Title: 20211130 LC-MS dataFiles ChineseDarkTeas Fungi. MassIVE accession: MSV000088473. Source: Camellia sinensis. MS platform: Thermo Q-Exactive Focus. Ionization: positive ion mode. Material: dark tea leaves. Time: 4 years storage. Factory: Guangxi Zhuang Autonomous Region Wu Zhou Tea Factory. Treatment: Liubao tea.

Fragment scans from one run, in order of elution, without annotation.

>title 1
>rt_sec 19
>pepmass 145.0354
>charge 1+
Peak m/z           RelativeIntensity
=====================================
122.0194           999
100.1122           181
97.0078            177
78.9972            69
99.0035            54
104.0087           39
80.9926            27
60.9868            24
72.0810            24
//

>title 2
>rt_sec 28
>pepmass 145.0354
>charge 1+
Peak m/z           RelativeIntensity
=====================================
122.0195           999
100.1123           182
97.0078            149
78.9972            69
99.0034            56
104.0086           44
80.9927            30
60.9869            28
72.0810            21
//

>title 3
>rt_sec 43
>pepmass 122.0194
Peak m/z           RelativeIntensity
=====================================
122.0194           999
97.0078            285
99.0034            112
78.9972            103
60.9868            41
104.0086           34
80.9926            25
//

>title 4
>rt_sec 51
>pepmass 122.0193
Peak m/z           RelativeIntensity
=====================================
122.0194           999
97.0078            265
99.0034            121
78.9972            110
104.0086           54
80.9928            39
60.9869            35
62.9827            10
120.0238           10
//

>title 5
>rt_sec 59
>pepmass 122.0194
Peak m/z           RelativeIntensity
=====================================
122.0195           999
97.0079            248
99.0035            121
78.9972            76
104.0086           39
60.9868            37
80.9927            33
//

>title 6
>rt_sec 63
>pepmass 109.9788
Peak m/z           RelativeIntensity
=====================================
87.0042            999
68.9523            817
105.0037           712
86.9929            519
100.0244           311
68.9825            232
77.9989            119
96.0096            103
82.0139            73
//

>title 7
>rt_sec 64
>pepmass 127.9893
Peak m/z           RelativeIntensity
=====================================
68.9524            999
100.0245           579
86.9929            536
105.0035           514
82.0140            299
68.9824            292
118.0351           113
123.0142           91
110.0087           78
86.9561            23
//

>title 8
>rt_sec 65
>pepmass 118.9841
Peak m/z           RelativeIntensity
=====================================
68.9523            999
101.0254           42
77.9575            32
86.9627            24
//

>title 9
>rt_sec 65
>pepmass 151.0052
Peak m/z           RelativeIntensity
=====================================
128.0195           999
100.0245           613
105.0035           523
86.9929            353
118.0351           236
146.0301           228
82.0140            159
68.9824            128
110.0087           97
123.0142           83
68.9523            73
//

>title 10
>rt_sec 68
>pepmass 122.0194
Peak m/z           RelativeIntensity
=====================================
122.0195           999
97.0078            260
99.0035            111
78.9972            90
104.0086           45
60.9869            34
80.9927            30
120.0240           10
//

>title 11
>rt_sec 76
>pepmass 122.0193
Peak m/z           RelativeIntensity
=====================================
122.0195           999
97.0078            267
99.0035            132
78.9972            87
104.0086           45
80.9928            34
60.9868            33
62.9826            8
//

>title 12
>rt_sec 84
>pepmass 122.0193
Peak m/z           RelativeIntensity
=====================================
122.0195           999
97.0078            176
78.9972            116
99.0034            95
60.9868            80
80.9930            55
104.0089           40
90.0151            12
56.9653            12
62.9826            9
//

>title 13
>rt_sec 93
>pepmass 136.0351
Peak m/z           RelativeIntensity
=====================================
122.0194           999
113.0191           373
136.0351           302
99.0036            209
97.0080            118
78.9972            89
80.9930            89
104.0088           76
119.0357           73
60.9868            71
111.0234           36
//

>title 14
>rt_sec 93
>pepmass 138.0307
Peak m/z           RelativeIntensity
=====================================
124.0151           999
115.0147           387
133.0254           147
122.0195           133
136.0351           118
97.0080            97
99.0033            61
113.0190           51
78.9972            33
138.0307           29
106.0045           27
//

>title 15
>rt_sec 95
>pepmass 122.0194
Peak m/z           RelativeIntensity
=====================================
122.0195           999
97.0077            210
78.9972            128
99.0034            105
104.0087           76
60.9868            46
80.9928            41
56.9653            28
//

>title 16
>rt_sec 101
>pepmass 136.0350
Peak m/z           RelativeIntensity
=====================================
122.0194           999
113.0191           370
136.0352           274
99.0035            212
97.0078            174
104.0086           64
78.9972            60
80.9928            59
111.0233           50
95.0086            26
60.9869            23
//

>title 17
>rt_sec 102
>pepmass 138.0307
Peak m/z           RelativeIntensity
=====================================
124.0152           999
115.0147           352
122.0193           147
133.0255           44
78.9974            42
60.9867            35
136.0354           32
113.0192           30
106.0045           27
97.0078            23
88.1123            20
//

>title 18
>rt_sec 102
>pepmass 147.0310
Peak m/z           RelativeIntensity
=====================================
124.0152           999
142.0257           150
128.9509           112
97.0079            76
55.9348            52
99.0035            41
78.9972            33
106.0041           28
122.0194           22
147.0315           21
//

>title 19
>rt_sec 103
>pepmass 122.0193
Peak m/z           RelativeIntensity
=====================================
122.0194           999
97.0078            297
99.0034            123
78.9972            87
80.9927            36
104.0087           35
60.9868            31
58.9608            10
//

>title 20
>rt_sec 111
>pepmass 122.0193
Peak m/z           RelativeIntensity
=====================================
122.0194           999
97.0078            290
99.0034            121
78.9972            89
104.0085           42
80.9928            39
60.9868            39
//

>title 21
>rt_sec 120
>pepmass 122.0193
Peak m/z           RelativeIntensity
=====================================
122.0194           999
97.0078            263
99.0035            109
78.9972            81
60.9868            35
104.0086           33
80.9927            29
//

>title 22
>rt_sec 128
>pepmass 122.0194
Peak m/z           RelativeIntensity
=====================================
122.0194           999
97.0078            270
99.0034            134
78.9972            97
104.0087           40
60.9868            40
80.9926            38
62.9824            6
//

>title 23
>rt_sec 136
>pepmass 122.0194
Peak m/z           RelativeIntensity
=====================================
122.0194           999
97.0078            280
99.0034            127
78.9972            91
104.0086           38
80.9927            37
60.9868            29
62.9825            8
//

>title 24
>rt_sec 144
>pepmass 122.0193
Peak m/z           RelativeIntensity
=====================================
122.0194           999
97.0078            299
99.0034            128
78.9972            100
104.0085           40
80.9927            35
60.9868            32
//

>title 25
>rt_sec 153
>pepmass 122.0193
Peak m/z           RelativeIntensity
=====================================
122.0194           999
97.0078            278
99.0035            130
78.9972            97
104.0087           42
60.9868            42
80.9928            37
120.0238           9
//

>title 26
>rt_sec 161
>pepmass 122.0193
Peak m/z           RelativeIntensity
=====================================
122.0194           999
97.0078            220
99.0034            116
78.9971            115
60.9869            94
104.0084           58
80.9929            41
120.0237           8
//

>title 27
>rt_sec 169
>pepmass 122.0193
Peak m/z           RelativeIntensity
=====================================
122.0194           999
97.0078            271
99.0034            115
78.9972            103
104.0086           40
60.9869            39
80.9928            31
120.0239           6
79.0180            6
//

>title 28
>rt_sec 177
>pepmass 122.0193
Peak m/z           RelativeIntensity
=====================================
122.0194           999
97.0078            291
99.0034            124
78.9972            98
104.0085           47
60.9868            40
80.9928            30
//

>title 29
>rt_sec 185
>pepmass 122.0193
Peak m/z           RelativeIntensity
=====================================
122.0194           999
97.0078            286
99.0035            111
78.9972            90
60.9868            39
104.0087           35
80.9928            29
//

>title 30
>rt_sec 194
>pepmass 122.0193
Peak m/z           RelativeIntensity
=====================================
122.0194           999
97.0078            297
99.0034            141
78.9972            90
104.0085           44
80.9928            43
60.9869            37
//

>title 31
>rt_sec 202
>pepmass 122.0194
Peak m/z           RelativeIntensity
=====================================
122.0194           999
97.0078            267
99.0034            132
78.9972            93
104.0087           40
60.9868            39
80.9927            32
//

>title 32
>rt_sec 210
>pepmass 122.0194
Peak m/z           RelativeIntensity
=====================================
122.0195           999
97.0078            210
78.9972            150
99.0034            127
60.9869            74
80.9927            54
104.0086           46
120.0236           10
85.8967            6
52.9033            5
//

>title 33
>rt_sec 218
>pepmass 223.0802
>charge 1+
Peak m/z           RelativeIntensity
=====================================
223.0803           999
176.9808           283
199.9968           248
130.1267           46
179.8269           42
//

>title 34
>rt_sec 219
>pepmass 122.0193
Peak m/z           RelativeIntensity
=====================================
122.0194           999
97.0078            177
78.9972            149
99.0034            103
60.9868            86
80.9930            52
104.0088           50
104.0383           7
60.9338            7
//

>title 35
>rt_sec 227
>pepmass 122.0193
Peak m/z           RelativeIntensity
=====================================
122.0194           999
97.0078            280
99.0034            117
78.9972            92
60.9868            42
104.0086           37
80.9927            31
120.0242           9
//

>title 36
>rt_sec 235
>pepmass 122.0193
Peak m/z           RelativeIntensity
=====================================
122.0194           999
97.0078            288
99.0034            138
78.9972            89
60.9868            41
104.0086           40
80.9927            36
120.0239           11
//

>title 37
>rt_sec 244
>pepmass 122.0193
Peak m/z           RelativeIntensity
=====================================
122.0194           999
97.0078            304
99.0034            114
78.9972            86
60.9868            39
104.0086           34
80.9925            24
120.0241           6
//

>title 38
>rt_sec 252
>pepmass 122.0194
Peak m/z           RelativeIntensity
=====================================
122.0194           999
97.0078            202
78.9973            143
99.0035            113
60.9868            99
104.0089           61
80.9930            55
73.0777            11
51.9342            10
//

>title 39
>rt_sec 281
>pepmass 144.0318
Peak m/z           RelativeIntensity
=====================================
84.9599            999
102.9705           269
120.9810           152
56.9652            148
130.0213           110
121.0158           43
//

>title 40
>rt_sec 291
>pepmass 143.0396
Peak m/z           RelativeIntensity
=====================================
120.0239           999
114.1153           429
97.0078            273
78.9972            142
60.9868            133
79.0181            126
56.9650            53
//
